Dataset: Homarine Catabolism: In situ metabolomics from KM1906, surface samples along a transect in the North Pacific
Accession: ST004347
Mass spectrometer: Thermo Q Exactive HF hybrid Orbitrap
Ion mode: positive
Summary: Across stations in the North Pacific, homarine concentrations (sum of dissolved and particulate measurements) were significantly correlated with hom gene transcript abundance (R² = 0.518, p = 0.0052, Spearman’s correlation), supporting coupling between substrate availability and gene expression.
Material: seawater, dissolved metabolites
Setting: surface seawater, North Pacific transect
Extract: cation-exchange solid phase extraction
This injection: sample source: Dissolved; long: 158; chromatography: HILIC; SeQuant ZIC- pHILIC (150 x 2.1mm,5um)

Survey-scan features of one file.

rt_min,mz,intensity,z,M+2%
6.01,101.079,1.6e4,-,-
6.03,343.295,5.3e4,-,-
6.03,289.249,2.5e4,-,-
6.03,174.113,2.2e4,-,-
6.03,181.014,2.0e4,-,-
6.03,432.238,1.9e4,-,-
6.03,170.154,1.8e4,-,-
6.03,168.158,1.6e4,-,-
6.04,369.135,6.0e4,-,-
6.04,126.055,3.6e4,-,-
6.04,120.081,2.8e4,-,-
6.04,183.149,2.0e4,-,-
6.04,117.066,1.7e4,-,-
6.04,110.060,1.5e4,-,-
6.04,218.100,1.4e4,-,-
6.06,98.061,2.6e4,-,-
6.06,302.305,2.2e4,-,-
6.06,230.175,1.7e4,-,-
6.06,288.113,1.5e4,-,-
6.09,127.125,2.5e4,-,-
6.09,416.374,2.0e4,-,-
6.09,132.121,1.8e4,-,-
6.10,160.153,1.8e4,-,-
6.10,107.086,1.7e4,-,-
6.10,65.027,1.6e4,-,-
6.10,216.160,1.5e4,-,-
6.10,337.330,1.4e4,-,-
6.12,173.130,2.8e4,-,-
6.12,212.165,1.8e4,-,-
6.12,199.144,1.6e4,-,-
6.12,384.146,1.5e4,-,-
6.13,198.128,2.5e4,-,-
6.13,114.105,2.4e4,-,-
6.13,67.030,1.5e4,-,-
6.15,210.134,1.5e4,-,-
6.15,552.871,1.4e4,-,-
6.20,255.075,1.7e4,-,-
6.21,85.051,1.6e4,-,-
6.21,168.066,1.5e4,-,-
6.23,158.081,1.4e4,-,-
6.26,163.050,1.9e4,-,-
6.26,122.072,1.5e4,-,-
6.27,313.176,2.4e4,-,-
6.27,142.004,1.6e4,-,-
6.29,140.959,3.7e4,-,-
6.29,182.102,2.7e4,-,-
6.29,182.118,1.7e4,-,-
6.29,366.373,1.4e4,-,-
6.31,165.076,1.8e4,-,-
6.31,154.123,1.6e4,-,-
6.31,358.234,1.6e4,-,-
6.31,210.134,1.5e4,-,-
6.31,180.066,1.5e4,-,-
6.32,166.117,1.4e4,-,-
6.34,350.327,1.6e4,-,-
6.35,126.075,2.1e4,-,-
6.35,155.107,1.6e4,-,-
6.35,197.129,1.5e4,-,-
6.37,153.091,1.5e4,-,-
6.38,315.301,3.7e4,-,-
6.38,188.092,2.5e4,-,-
6.38,115.087,1.6e4,-,-
6.38,229.199,1.5e4,-,-
6.38,211.200,1.5e4,-,-
6.38,113.060,1.4e4,-,-
6.40,141.983,1.7e4,-,-
6.40,533.281,1.6e4,-,-
6.41,167.107,2.0e4,-,-
6.43,169.122,1.5e4,-,-
6.45,188.032,2.9e4,-,-
6.45,195.123,2.5e4,-,-
6.46,227.274,1.9e4,-,-
6.46,344.299,1.8e4,-,-
6.46,288.113,1.8e4,-,-
6.46,240.232,1.6e4,-,-
6.46,194.997,1.5e4,-,-
6.48,156.102,1.8e4,-,-
6.48,242.223,1.6e4,-,-
6.48,268.155,1.6e4,-,-
6.49,145.097,1.8e4,-,-
6.51,178.107,2.2e4,-,-
6.52,322.910,2.3e4,-,-
6.52,128.107,2.1e4,-,-
6.52,216.159,1.6e4,-,-
6.54,478.865,2.5e4,-,-
6.54,262.144,2.3e4,-,-
6.54,234.918,2.2e4,-,-
6.54,132.066,1.9e4,-,-
6.55,225.033,6.0e4,-,-
6.55,401.887,2.2e4,-,-
6.57,120.056,4.6e4,-,-
6.57,85.051,3.7e4,-,-
6.57,70.041,2.0e4,-,-
6.57,97.051,1.8e4,-,-
6.57,120.081,1.6e4,-,-
6.57,144.081,1.5e4,-,-
6.57,210.029,1.5e4,-,-
6.59,211.108,5.8e4,-,-
6.59,96.056,4.1e4,-,-
6.59,69.045,3.5e4,-,-
6.59,91.051,2.6e4,-,-
6.59,141.066,2.2e4,-,-
6.59,153.091,1.8e4,-,-
6.59,108.081,1.8e4,-,-
6.59,141.034,1.6e4,-,-
6.60,166.050,5.8e4,-,-
6.60,174.113,1.8e4,-,-
6.60,176.092,1.7e4,-,-
6.60,180.102,1.7e4,-,-
6.60,230.916,1.7e4,-,-
6.60,209.154,1.6e4,-,-
6.60,105.070,1.5e4,-,-
6.62,146.081,2.2e4,-,-
6.62,106.066,2.0e4,-,-
6.62,262.238,1.5e4,-,-
6.63,137.046,4.0e4,-,-
6.63,188.027,1.8e4,-,-
6.63,153.077,1.8e4,-,-
6.63,166.975,1.7e4,-,-
6.63,124.039,1.5e4,-,-
6.63,164.107,1.4e4,-,-
6.65,109.076,2.5e4,-,-
6.65,115.087,1.7e4,-,-
6.66,148.039,2.9e4,-,-
6.66,226.211,2.4e4,-,-
6.66,179.064,2.0e4,-,-
6.66,140.082,1.7e4,-,-
6.66,300.885,1.5e4,-,-
6.66,663.454,1.5e4,-,-
6.66,306.181,1.4e4,-,-
6.69,133.097,3.5e4,-,-
6.69,181.014,1.8e4,-,-
6.71,198.185,2.7e4,-,-
6.71,445.165,1.5e4,-,-
6.71,229.199,1.5e4,-,-
6.73,110.060,1.5e4,-,-
6.73,284.295,1.5e4,-,-
6.73,213.093,1.5e4,-,-
6.74,165.139,1.9e4,-,-
6.74,189.149,1.4e4,-,-
6.76,136.062,1.9e4,-,-
6.76,170.118,1.7e4,-,-
6.76,227.201,1.6e4,-,-
6.76,160.097,1.6e4,-,-
6.77,230.248,7.0e4,-,-
6.77,113.071,2.2e4,-,-
6.77,65.027,1.7e4,-,-
6.79,113.079,1.6e4,-,-
6.79,255.075,1.5e4,-,-
6.80,171.074,1.5e4,-,-
6.82,149.092,1.6e4,-,-
6.83,117.066,1.7e4,-,-
6.85,239.095,3.3e4,-,-
6.85,112.112,1.6e4,-,-
6.85,202.217,1.4e4,-,-
6.85,278.203,1.4e4,-,-
6.87,180.066,2.2e4,-,-
6.87,156.991,2.1e4,-,-
6.87,288.011,1.9e4,-,-
6.87,351.945,1.8e4,-,-
6.87,278.212,1.7e4,-,-
6.87,523.920,1.6e4,-,-
6.88,144.102,4.8e4,-,-
6.88,162.113,3.9e4,-,-
6.88,167.005,3.3e4,-,-
6.88,366.373,2.0e4,-,-
6.88,268.154,1.8e4,-,-
6.90,98.091,2.2e4,-,-
6.90,212.165,1.6e4,-,-
6.90,246.243,1.4e4,-,-
6.91,457.069,4.2e4,-,-
6.91,469.939,1.8e4,-,-
6.91,95.019,1.5e4,-,-
6.91,110.060,1.5e4,-,-
6.93,285.973,6.0e4,-,-
6.93,468.973,5.3e4,-,-
6.93,231.134,4.7e4,-,-
6.93,152.071,2.4e4,-,-
6.93,198.113,1.5e4,-,-
6.93,125.082,1.5e4,-,-
6.93,267.963,1.5e4,-,-
6.94,446.991,2.1e4,-,-
6.94,99.038,1.7e4,-,-
6.94,200.128,1.5e4,-,-
6.96,492.049,3.0e4,-,-
6.96,261.955,1.9e4,-,-
6.96,208.097,1.7e4,-,-
6.96,114.067,1.5e4,-,-
6.97,432.239,1.6e4,-,-
6.99,330.959,2.5e4,-,-
6.99,117.103,2.1e4,-,-
6.99,132.121,2.0e4,-,-
6.99,340.348,1.8e4,-,-
6.99,216.123,1.6e4,-,-
6.99,173.129,1.5e4,-,-
7.00,208.118,3.1e4,-,-
7.00,151.144,2.9e4,-,-
7.00,326.056,2.9e4,-,-
7.00,236.113,2.6e4,-,-
7.00,98.090,2.3e4,-,-
